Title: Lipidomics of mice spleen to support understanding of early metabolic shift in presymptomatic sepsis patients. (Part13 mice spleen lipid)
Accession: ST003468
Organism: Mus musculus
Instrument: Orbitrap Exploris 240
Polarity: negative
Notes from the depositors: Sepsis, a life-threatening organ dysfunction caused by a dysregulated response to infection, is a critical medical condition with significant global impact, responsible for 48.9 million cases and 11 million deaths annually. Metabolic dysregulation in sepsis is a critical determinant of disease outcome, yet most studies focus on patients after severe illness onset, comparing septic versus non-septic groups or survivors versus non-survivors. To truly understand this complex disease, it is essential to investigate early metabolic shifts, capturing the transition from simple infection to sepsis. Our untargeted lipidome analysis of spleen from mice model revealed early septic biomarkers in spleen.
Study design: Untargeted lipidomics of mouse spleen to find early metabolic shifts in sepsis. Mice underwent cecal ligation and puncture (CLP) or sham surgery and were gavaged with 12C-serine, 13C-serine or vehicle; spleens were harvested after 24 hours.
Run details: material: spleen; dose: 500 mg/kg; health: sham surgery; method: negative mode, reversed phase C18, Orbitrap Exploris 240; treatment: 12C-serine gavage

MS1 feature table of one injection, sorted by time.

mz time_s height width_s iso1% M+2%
789.144 683 2.5e5 9 71 65
1072.107 683 2.4e5 14 - -
1013.129 684 2.3e5 12 82 -
976.019 685 4.5e5 13 - -
977.153 685 2.2e6 12 80 68
1080.142 685 2.4e5 13 81 -
943.049 685 2.2e5 11 67 62
998.076 686 1.5e6 13 65 -
861.184 686 6.6e5 9 - -
862.184 686 5.9e5 9 81 41
815.178 686 5.6e5 10 79 65
950.159 686 4.2e5 13 - -
1012.128 686 3.9e5 12 - -
1001.078 686 2.8e5 11 - -
986.048 687 2.2e6 13 83 -
997.078 687 1.3e6 12 - -
978.018 687 6.8e5 12 71 75
977.020 687 3.9e5 12 - -
1002.096 687 2.3e5 12 76 63
949.158 688 4.7e5 14 - -
951.157 688 3.7e5 14 64 -
840.612 692 2.6e5 17 - -
752.559 694 5.3e5 13 51 16
231.932 695 2.9e5 4 - -
249.978 697 7.0e5 4 - -
235.926 697 6.3e5 4 - -
215.868 697 4.3e5 39 - -
225.897 697 4.1e5 4 - -
239.949 697 4.1e5 4 - -
217.866 697 2.6e5 38 - -
894.156 697 2.6e5 13 - -
205.840 697 3.9e5 100 - -
229.921 697 2.6e5 35 - -
1138.063 697 2.1e5 15 - -
895.154 698 2.4e5 14 - -
1063.137 701 2.5e5 25 80 62
1140.155 701 3.3e5 26 - -
1152.027 701 2.5e5 14 93 72
1113.137 703 2.4e5 19 - -
1139.154 704 3.4e5 26 - -
1061.139 704 2.4e5 24 89 -
700.528 705 7.6e5 14 45 -
778.575 707 2.6e5 14 - -
1028.160 708 1.6e6 19 - -
792.554 708 3.8e5 13 51 -
1196.031 708 3.4e5 12 88 -
1188.136 708 2.3e5 16 101 71
1199.030 708 4.0e5 13 77 48
768.554 709 8.5e5 12 48 -
1029.158 710 9.3e5 19 45 22
1198.030 710 5.0e5 13 - -
1187.136 710 2.4e5 17 - -
1071.169 712 3.0e5 24 - -
1072.168 714 2.8e5 24 100 62
1229.204 714 3.1e5 11 121 -
341.049 714 2.3e5 111 - -
1162.218 714 2.2e5 12 98 70
1117.211 715 4.0e5 13 65 50
1115.212 715 3.4e5 11 - -
1153.187 715 2.3e5 11 - -
1175.179 716 2.3e5 13 - -
1088.159 716 2.5e5 26 - -
882.622 717 2.8e5 14 - -
1116.212 718 3.7e5 13 - -
1141.151 718 3.0e5 27 78 57
818.531 718 4.1e5 13 52 -
1171.217 718 3.0e5 12 93 88
1093.202 718 2.8e5 13 - -
1090.157 718 2.5e5 26 51 -
880.501 720 2.6e5 13 - -
1057.224 720 5.0e5 13 100 95
1094.201 720 2.7e5 12 - -
219.845 721 6.4e5 104 - -
1060.224 722 3.2e5 12 50 29
1148.109 722 2.7e5 25 - -
803.628 724 6.3e5 12 51 15
1080.192 725 1.3e6 12 99 62
1001.172 725 1.0e6 12 - -
1131.172 725 3.5e5 11 - -
1142.062 725 2.5e5 12 39 -
965.195 726 1.7e6 14 94 88
202.079 726 7.5e5 23 12 -
803.104 726 3.2e5 12 72 76
702.544 726 2.8e5 13 - -
1110.124 726 4.1e5 15 99 88
893.155 727 1.4e6 11 78 71
1079.188 727 1.4e6 13 - -
1102.088 727 1.2e6 11 67 53
1127.169 727 1.2e6 12 90 85
1029.193 727 1.2e6 9 98 58
1092.059 727 9.6e5 11 71 64
776.559 727 7.9e5 12 48 -
875.144 727 5.4e5 16 77 68
1003.170 728 1.3e6 11 63 49
1002.172 728 1.0e6 11 - -
1100.089 728 1.0e6 11 103 -
1126.035 728 2.7e5 12 103 -
1138.064 728 1.0e6 14 80 64
1136.066 728 7.8e5 12 101 -
1091.062 728 6.5e5 11 - -
1090.060 728 5.4e5 12 - -
1128.038 728 5.0e5 11 78 67
1099.168 728 3.3e5 10 97 -
1072.107 728 3.0e5 12 59 45
1070.112 728 2.7e5 14 72 -
956.122 728 2.6e5 14 - -
1024.178 728 2.3e5 11 - -
954.122 730 4.0e5 17 - -
955.121 731 4.0e5 16 - -
806.591 732 1.4e6 13 44 14
953.121 732 5.2e5 15 - -
1187.134 732 2.1e5 12 - -
1189.134 733 2.4e5 10 - -
1208.056 733 2.2e5 13 - -
1196.030 734 3.0e5 11 94 -
1198.028 735 4.0e5 12 76 70
1188.134 735 2.1e5 12 - -
1231.198 737 5.0e5 13 90 75
1163.216 737 4.7e5 13 64 43
1115.212 737 4.2e5 13 104 -
1161.218 737 4.2e5 13 - -
1229.204 737 3.6e5 14 112 -
1153.187 737 3.5e5 13 70 60
1178.190 737 2.5e5 16 83 -
1151.188 737 2.4e5 13 107 -
1242.075 738 3.9e5 12 80 73
1250.105 738 2.9e5 11 94 -
1240.076 738 2.3e5 12 116 -
207.837 739 3.9e5 100 - -
1162.218 739 4.6e5 12 - -
1036.096 750 1.6e6 17 - -
1034.097 750 1.1e6 17 - -
1051.117 750 2.9e5 14 28 -
1133.131 750 2.3e5 13 - -
1038.093 751 1.1e6 17 61 44
965.267 751 3.1e5 9 64 -
726.544 751 3.0e5 12 54 -
1105.138 752 2.8e5 12 - -
1096.107 752 2.3e5 13 70 66
855.659 753 2.1e6 13 53 16
1035.099 753 8.6e5 18 - -
1064.191 753 7.1e5 12 88 80
752.559 753 6.4e5 14 49 13
1062.137 753 3.4e5 10 - -
1094.109 753 2.1e5 12 - -
1054.156 753 2.1e6 15 92 104
832.607 753 1.0e6 28 49 -
1007.235 753 5.1e5 12 - -
963.269 753 4.4e5 9 88 -
1139.153 753 3.9e5 14 99 -
923.646 753 2.6e5 12 45 -
1060.161 753 2.6e5 12 - -
1070.205 753 2.4e5 12 - -
1085.131 753 2.2e5 13 - -
1049.278 753 2.1e5 12 87 70
1089.156 754 2.5e5 12 - -
1131.131 754 2.1e5 10 102 -
1039.229 755 1.2e6 13 41 15
1050.121 755 6.5e5 16 - -
1141.145 755 5.6e5 13 - -
1061.141 755 3.1e5 11 - -
1090.155 755 2.7e5 12 - -
1037.096 755 1.2e6 18 - -
1009.234 755 4.4e5 12 67 -
1008.236 755 3.9e5 13 - -
1063.135 755 3.7e5 13 49 -
1143.135 755 3.3e5 14 58 31
1104.138 755 2.9e5 12 - -
1086.131 758 2.2e5 15 - -
1052.173 760 2.9e5 11 - -
1051.175 761 2.3e5 10 - -
1053.168 762 3.4e5 14 - -
1062.067 763 3.1e5 9 67 58
1086.161 766 3.4e5 10 - -
1024.178 766 4.8e5 13 - -
1115.062 766 2.8e5 11 58 66
1090.060 767 2.2e6 12 96 -
1005.169 768 2.1e6 12 53 32
897.153 768 3.5e5 18 53 -
862.558 770 3.1e5 11 49 -
1057.224 774 2.4e5 20 - -
207.837 774 3.2e5 23 - -
205.840 774 3.1e5 22 - -
215.868 774 2.4e5 20 - -
1059.223 778 2.5e5 20 75 -
610.541 779 2.7e5 11 50 -
1128.172 781 3.0e5 18 81 -
1138.066 782 3.2e5 20 - -
1137.070 782 2.5e5 18 - -
1058.225 782 2.3e5 20 - -
1084.163 783 1.9e6 8 48 -
1110.119 783 1.1e6 10 110 92
1128.033 783 3.5e5 7 44 53
881.140 783 2.5e5 7 60 -
1115.059 783 2.3e5 7 70 -
1152.021 783 1.0e6 6 84 73
1055.091 783 6.5e5 8 64 95
1150.021 783 6.3e5 6 111 -
972.189 783 3.7e5 8 - -
858.623 783 2.5e5 11 47 -
